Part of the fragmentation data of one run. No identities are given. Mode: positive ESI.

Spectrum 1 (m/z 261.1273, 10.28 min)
mass: 91.053, 95.085, 105.068, 115.072, 119.086, 123.078, 137.094, 139.072, 259.114, 261.127
Relative: 4.0, 5.3, 3.7, 3.6, 6.1, 11.4, 7.5, 3.4, 22.7, 100.0

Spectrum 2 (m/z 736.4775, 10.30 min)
mass: 117.090, 123.040, 123.079, 157.120, 175.131, 181.081, 195.099, 197.075, 255.119, 736.471
Relative: 13.2, 12.8, 10.2, 13.8, 12.1, 9.8, 10.2, 10.3, 10.1, 100.0

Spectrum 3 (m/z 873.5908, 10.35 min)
mass: 117.090, 123.040, 123.079, 175.131, 181.080, 195.098, 197.077, 211.091, 255.117, 873.590
Relative: 6.5, 4.6, 4.5, 3.9, 3.4, 5.6, 3.7, 3.2, 4.5, 100.0

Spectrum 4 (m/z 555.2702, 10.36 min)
mass: 123.041, 123.079, 137.056, 181.082, 209.075, 235.127, 237.108, 295.147, 313.160, 552.628
Relative: 100.0, 73.9, 58.1, 70.4, 53.6, 47.9, 90.1, 71.4, 49.1, 91.1

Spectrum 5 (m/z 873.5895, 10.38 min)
mass: 117.090, 123.040, 123.079, 175.132, 197.075, 233.174, 237.108, 255.117, 455.220, 873.590
Relative: 5.3, 3.3, 3.3, 4.2, 2.9, 3.1, 3.0, 3.5, 3.0, 100.0

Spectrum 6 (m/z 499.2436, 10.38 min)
mass: 123.041, 123.079, 137.056, 181.082, 195.098, 197.076, 209.075, 223.091, 237.108, 255.117
Relative: 100.0, 45.8, 40.2, 86.9, 36.5, 46.9, 42.9, 37.5, 50.7, 59.7

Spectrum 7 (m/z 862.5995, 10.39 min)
mass: 115.073, 117.089, 157.121, 175.130, 233.171, 255.117, 389.245, 447.287, 858.884, 859.211
Relative: 32.7, 100.0, 32.8, 60.6, 54.2, 31.9, 30.0, 32.8, 35.1, 34.9

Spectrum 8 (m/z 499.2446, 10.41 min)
mass: 123.040, 123.079, 137.056, 181.081, 195.097, 197.076, 223.090, 237.108, 255.118, 295.148
Relative: 91.5, 60.3, 57.2, 76.8, 38.9, 40.6, 44.6, 100.0, 51.8, 36.4

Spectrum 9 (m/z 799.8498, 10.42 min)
mass: 117.089, 123.040, 137.055, 175.131, 209.075, 211.093, 237.106, 255.120, 381.186, 799.845
Relative: 15.6, 11.9, 7.7, 8.8, 13.3, 7.8, 7.8, 10.4, 7.5, 100.0

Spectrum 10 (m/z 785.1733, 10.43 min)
mass: 117.090, 123.041, 123.078, 175.131, 181.081, 209.077, 255.117, 267.116, 329.155, 785.169
Relative: 12.8, 11.5, 7.2, 9.9, 9.2, 9.6, 10.2, 7.9, 7.0, 100.0

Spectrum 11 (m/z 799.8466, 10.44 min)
mass: 117.089, 123.041, 123.079, 131.069, 175.132, 197.077, 237.106, 255.117, 397.180, 799.844
Relative: 16.3, 14.6, 9.4, 10.0, 12.5, 10.5, 10.2, 10.1, 9.3, 100.0

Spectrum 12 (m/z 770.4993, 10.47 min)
mass: 117.090, 123.040, 123.079, 175.130, 195.098, 209.076, 223.092, 237.106, 255.117, 770.494
Relative: 10.1, 12.5, 11.5, 12.7, 8.2, 11.1, 8.6, 8.7, 10.1, 100.0

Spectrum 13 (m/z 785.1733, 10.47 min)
mass: 117.090, 123.041, 123.078, 175.131, 181.082, 195.097, 197.076, 255.117, 425.207, 785.169
Relative: 13.3, 15.2, 10.3, 13.5, 9.3, 9.2, 13.0, 10.2, 9.1, 100.0

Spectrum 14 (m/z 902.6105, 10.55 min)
mass: 117.090, 123.039, 123.080, 175.130, 181.080, 186.119, 197.077, 209.076, 900.595, 902.610
Relative: 4.3, 2.5, 2.6, 4.4, 2.5, 3.2, 2.9, 3.3, 3.9, 100.0

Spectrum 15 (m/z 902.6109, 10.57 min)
mass: 99.079, 117.089, 123.040, 131.068, 175.131, 181.080, 186.121, 237.107, 505.330, 902.610
Relative: 2.2, 6.6, 2.2, 2.7, 3.4, 2.0, 1.9, 2.0, 2.5, 100.0

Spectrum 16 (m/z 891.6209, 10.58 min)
mass: 115.075, 117.089, 175.131, 233.170, 389.244, 447.289, 621.413, 887.907, 888.243, 888.582
Relative: 37.8, 100.0, 94.6, 50.3, 47.4, 43.6, 35.5, 45.5, 47.4, 40.0

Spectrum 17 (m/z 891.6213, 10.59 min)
mass: 115.074, 117.090, 175.131, 233.171, 447.287, 505.331, 621.411, 887.910, 888.241, 888.579
Relative: 49.4, 86.9, 100.0, 49.4, 47.0, 38.8, 47.0, 52.7, 70.5, 47.8

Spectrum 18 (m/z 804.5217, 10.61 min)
mass: 115.074, 117.089, 123.040, 123.079, 157.119, 175.131, 181.081, 197.076, 237.108, 804.517
Relative: 11.2, 16.2, 13.0, 10.1, 9.6, 20.2, 9.2, 11.7, 9.4, 100.0

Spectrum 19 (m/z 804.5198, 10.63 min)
mass: 117.090, 123.040, 123.079, 137.055, 157.120, 175.131, 181.081, 197.077, 255.117, 804.516
Relative: 17.2, 8.4, 8.2, 11.7, 7.0, 15.6, 8.0, 8.0, 10.9, 100.0

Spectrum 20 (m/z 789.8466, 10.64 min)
mass: 117.089, 123.041, 157.120, 175.132, 195.096, 197.076, 209.077, 255.118, 459.213, 789.842
Relative: 12.7, 11.7, 7.7, 10.6, 8.0, 9.2, 10.8, 9.3, 7.7, 100.0

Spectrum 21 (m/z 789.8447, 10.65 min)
mass: 115.074, 117.090, 123.040, 123.080, 131.069, 137.056, 157.120, 175.131, 181.081, 789.840
Relative: 11.3, 19.9, 18.3, 13.1, 10.1, 10.8, 10.4, 20.8, 10.0, 100.0

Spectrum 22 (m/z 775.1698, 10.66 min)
mass: 115.074, 117.090, 123.040, 123.079, 137.056, 175.131, 237.107, 255.117, 385.179, 775.167
Relative: 10.2, 14.5, 11.7, 11.0, 8.9, 14.6, 9.6, 11.6, 9.0, 100.0

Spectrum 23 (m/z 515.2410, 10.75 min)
mass: 123.041, 123.079, 124.085, 137.055, 181.080, 183.060, 197.074, 209.076, 237.106, 255.117
Relative: 100.0, 69.5, 60.3, 49.2, 69.1, 43.2, 40.4, 35.0, 53.3, 71.7

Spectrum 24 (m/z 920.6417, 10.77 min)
mass: 115.074, 117.089, 175.131, 186.122, 233.172, 389.247, 447.287, 563.371, 621.411, 737.490
Relative: 50.4, 87.4, 100.0, 32.3, 54.3, 39.8, 43.3, 40.1, 34.7, 31.1

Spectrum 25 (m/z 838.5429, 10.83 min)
mass: 117.089, 123.040, 131.068, 175.130, 186.123, 255.119, 835.568, 836.065, 836.571, 838.537
Relative: 38.0, 15.9, 15.3, 23.5, 13.5, 13.6, 100.0, 97.5, 56.7, 98.7

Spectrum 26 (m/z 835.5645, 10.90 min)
mass: 115.075, 117.090, 123.039, 123.079, 157.120, 175.130, 233.171, 833.542, 833.878, 835.565
Relative: 8.7, 11.8, 7.0, 9.3, 9.2, 7.0, 6.8, 26.8, 38.5, 100.0

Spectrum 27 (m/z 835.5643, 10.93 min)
mass: 115.074, 117.090, 123.041, 123.079, 157.121, 175.130, 833.204, 833.544, 833.881, 835.566
Relative: 10.0, 21.3, 9.2, 12.2, 18.1, 16.9, 11.7, 57.0, 85.0, 100.0

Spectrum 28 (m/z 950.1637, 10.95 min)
mass: 115.073, 117.090, 175.130, 233.172, 389.246, 447.288, 505.325, 679.452, 737.499, 795.534
Relative: 37.1, 100.0, 95.2, 42.7, 31.1, 36.9, 32.1, 30.0, 30.1, 25.1

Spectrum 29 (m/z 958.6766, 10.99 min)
mass: 117.089, 175.131, 186.121, 233.170, 447.292, 563.370, 853.574, 955.618, 955.951, 956.288
Relative: 100.0, 91.6, 68.6, 62.0, 64.8, 63.4, 56.1, 71.3, 98.0, 73.1

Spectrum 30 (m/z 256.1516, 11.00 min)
mass: 95.085, 97.063, 109.100, 111.079, 119.084, 122.072, 123.079, 137.095, 139.074, 179.104
Relative: 12.7, 16.3, 16.1, 10.5, 9.4, 11.4, 24.5, 100.0, 27.4, 13.9

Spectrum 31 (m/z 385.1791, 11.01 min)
mass: 119.084, 121.100, 123.041, 123.079, 124.085, 135.116, 181.082, 183.062, 237.105, 255.117
Relative: 20.7, 24.9, 31.8, 65.6, 41.2, 23.5, 42.0, 43.4, 27.8, 100.0

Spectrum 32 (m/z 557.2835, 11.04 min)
mass: 123.040, 123.079, 124.086, 137.056, 181.082, 195.097, 197.076, 209.075, 237.106, 555.269
Relative: 91.6, 100.0, 91.1, 45.3, 63.9, 46.5, 45.3, 38.3, 41.7, 37.4

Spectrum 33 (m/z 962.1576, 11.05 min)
mass: 959.646, 960.143, 960.653, 962.157
Relative: 5.6, 7.7, 100.0, 22.5

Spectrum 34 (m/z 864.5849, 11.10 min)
mass: 97.064, 115.073, 117.089, 123.041, 157.120, 175.129, 862.223, 862.554, 862.888, 864.586
Relative: 6.8, 8.4, 20.1, 6.2, 12.1, 11.8, 22.2, 38.9, 32.4, 100.0

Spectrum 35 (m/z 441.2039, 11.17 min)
mass: 123.039, 123.079, 124.085, 137.095, 181.083, 193.084, 237.106, 255.120, 295.149, 439.224
Relative: 55.1, 67.8, 100.0, 28.6, 28.3, 24.7, 34.4, 25.5, 24.4, 32.2

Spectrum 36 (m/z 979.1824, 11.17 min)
mass: 99.079, 115.074, 117.089, 157.120, 175.131, 233.172, 389.247, 621.410, 679.452, 737.493
Relative: 40.0, 43.4, 90.0, 42.5, 100.0, 52.9, 36.9, 40.0, 40.1, 38.7

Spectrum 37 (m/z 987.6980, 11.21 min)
mass: 117.089, 157.120, 175.130, 186.122, 233.171, 563.370, 621.411, 679.451, 737.489, 853.577
Relative: 85.2, 46.6, 100.0, 78.1, 34.5, 41.8, 36.0, 40.5, 46.4, 43.9

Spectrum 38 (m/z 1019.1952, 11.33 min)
mass: 99.079, 117.090, 175.130, 186.122, 233.172, 563.368, 737.486, 1016.719, 1017.684, 1019.195
Relative: 3.7, 8.3, 4.3, 4.1, 3.1, 3.1, 3.5, 3.7, 18.5, 100.0

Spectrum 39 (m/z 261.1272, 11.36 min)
mass: 91.053, 97.066, 101.059, 109.059, 109.102, 123.080, 137.094, 147.116, 259.111, 261.127
Relative: 6.1, 6.3, 4.3, 3.7, 3.7, 11.2, 7.6, 4.9, 21.4, 100.0

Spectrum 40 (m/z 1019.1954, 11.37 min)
mass: 99.079, 117.089, 157.119, 175.130, 233.173, 563.365, 621.408, 853.563, 1017.679, 1019.195
Relative: 4.4, 5.5, 2.8, 3.7, 3.4, 3.1, 2.7, 2.8, 10.4, 100.0

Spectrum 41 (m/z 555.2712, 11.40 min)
mass: 121.099, 123.040, 123.079, 124.085, 139.072, 181.080, 209.078, 237.106, 295.147, 552.628
Relative: 44.9, 60.6, 71.2, 100.0, 37.8, 53.5, 36.6, 36.6, 36.2, 39.5

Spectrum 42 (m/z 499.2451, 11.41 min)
mass: 97.064, 123.041, 123.079, 124.084, 137.056, 181.081, 193.082, 195.097, 209.073, 237.105
Relative: 39.5, 76.0, 59.8, 100.0, 43.9, 55.0, 31.1, 45.8, 29.0, 64.1

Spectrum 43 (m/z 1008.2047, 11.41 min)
mass: 117.089, 157.102, 157.119, 175.130, 233.171, 389.246, 447.290, 505.330, 563.372, 737.492
Relative: 100.0, 39.4, 50.6, 69.4, 69.2, 35.7, 44.9, 37.3, 32.0, 39.3

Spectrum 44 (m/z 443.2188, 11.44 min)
mass: 97.063, 109.100, 123.039, 123.079, 124.085, 137.095, 181.081, 183.060, 193.081, 255.117
Relative: 33.6, 28.4, 39.9, 75.3, 100.0, 35.7, 45.6, 24.4, 23.6, 41.4

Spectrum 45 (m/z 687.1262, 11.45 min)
mass: 123.040, 123.079, 124.085, 137.055, 197.076, 329.153, 381.181, 387.191, 685.427, 687.128
Relative: 10.9, 13.4, 9.2, 10.5, 8.2, 18.0, 8.1, 8.7, 41.1, 100.0

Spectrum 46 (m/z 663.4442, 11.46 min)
mass: 123.040, 123.079, 439.198, 495.259, 496.264, 551.322, 552.326, 607.381, 608.386, 663.446
Relative: 12.3, 15.0, 43.1, 100.0, 38.9, 66.3, 25.2, 37.5, 17.1, 14.7

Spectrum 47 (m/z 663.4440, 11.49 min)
mass: 383.136, 439.198, 440.202, 495.259, 496.263, 551.321, 552.324, 607.382, 608.385, 663.441
Relative: 14.2, 34.3, 11.1, 100.0, 34.2, 60.6, 18.3, 35.9, 10.2, 9.5

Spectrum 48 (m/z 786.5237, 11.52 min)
mass: 124.085, 495.259, 496.266, 551.323, 552.327, 607.382, 608.384, 663.445, 664.449, 784.515
Relative: 100.0, 35.1, 11.8, 49.1, 16.9, 55.2, 24.0, 44.6, 24.1, 11.2

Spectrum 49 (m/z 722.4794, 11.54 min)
mass: 439.197, 495.259, 496.262, 551.321, 552.324, 607.383, 608.385, 663.444, 664.448, 685.428
Relative: 13.2, 84.8, 26.7, 100.0, 35.3, 83.3, 35.3, 56.7, 29.1, 31.7

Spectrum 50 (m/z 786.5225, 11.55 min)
mass: 124.085, 495.262, 551.321, 552.325, 607.384, 608.386, 663.445, 664.447, 784.519, 784.859
Relative: 100.0, 37.8, 49.2, 20.1, 43.7, 24.5, 36.0, 21.0, 16.7, 14.8

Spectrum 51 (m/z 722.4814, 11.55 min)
mass: 439.199, 495.260, 496.262, 551.321, 552.325, 607.382, 608.387, 663.445, 664.446, 685.428
Relative: 23.5, 92.0, 35.3, 100.0, 43.0, 92.2, 43.6, 59.8, 35.1, 33.8

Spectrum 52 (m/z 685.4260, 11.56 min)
mass: 123.040, 123.077, 137.056, 181.080, 193.080, 195.096, 209.074, 255.116, 329.154, 685.426
Relative: 12.4, 9.9, 8.6, 10.0, 5.3, 6.2, 5.7, 11.2, 10.7, 100.0

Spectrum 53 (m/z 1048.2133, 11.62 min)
mass: 117.088, 175.132, 233.169, 273.183, 563.367, 621.408, 737.488, 853.565, 1046.703, 1048.216
Relative: 2.8, 2.7, 3.0, 2.8, 2.7, 2.7, 3.1, 2.7, 7.2, 100.0

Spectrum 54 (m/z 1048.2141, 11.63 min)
mass: 99.079, 117.088, 233.172, 563.369, 621.406, 795.529, 853.579, 911.623, 1046.703, 1048.213
Relative: 3.0, 4.5, 2.8, 2.3, 2.9, 2.2, 2.9, 2.9, 5.6, 100.0

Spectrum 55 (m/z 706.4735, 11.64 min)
mass: 123.079, 137.056, 197.077, 209.074, 255.117, 329.154, 341.151, 385.177, 403.191, 706.472
Relative: 9.8, 8.5, 8.7, 7.7, 11.2, 13.4, 9.4, 11.5, 8.6, 100.0

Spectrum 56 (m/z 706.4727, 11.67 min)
mass: 123.040, 123.079, 137.054, 197.074, 209.078, 255.116, 329.151, 387.196, 403.188, 706.472
Relative: 8.4, 8.4, 6.9, 8.8, 6.7, 7.6, 14.8, 7.0, 8.3, 100.0

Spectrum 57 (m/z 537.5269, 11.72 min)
mass: 124.085, 281.291, 282.275, 283.279, 299.302, 300.302
Relative: 7.1, 20.0, 100.0, 20.1, 26.3, 4.9

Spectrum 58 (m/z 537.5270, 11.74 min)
mass: 124.084, 281.290, 282.275, 283.279, 299.301
Relative: 4.7, 16.8, 100.0, 22.7, 19.2

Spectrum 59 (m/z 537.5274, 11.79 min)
mass: 281.291, 282.275, 283.279, 299.301, 300.304
Relative: 15.7, 100.0, 21.6, 20.0, 4.3

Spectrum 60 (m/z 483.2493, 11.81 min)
mass: 123.040, 123.079, 124.085, 177.085, 179.064, 181.081, 209.074, 223.090, 237.106, 481.262
Relative: 37.7, 52.8, 100.0, 30.2, 29.1, 36.0, 31.5, 27.9, 30.2, 29.6

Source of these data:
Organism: Homo sapiens
Mass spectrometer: maXis
Material: feces (swab extract)
Extract: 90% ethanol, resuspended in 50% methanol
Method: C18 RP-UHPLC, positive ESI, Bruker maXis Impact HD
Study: feeding study
Tags: human, fecal, swab wash test
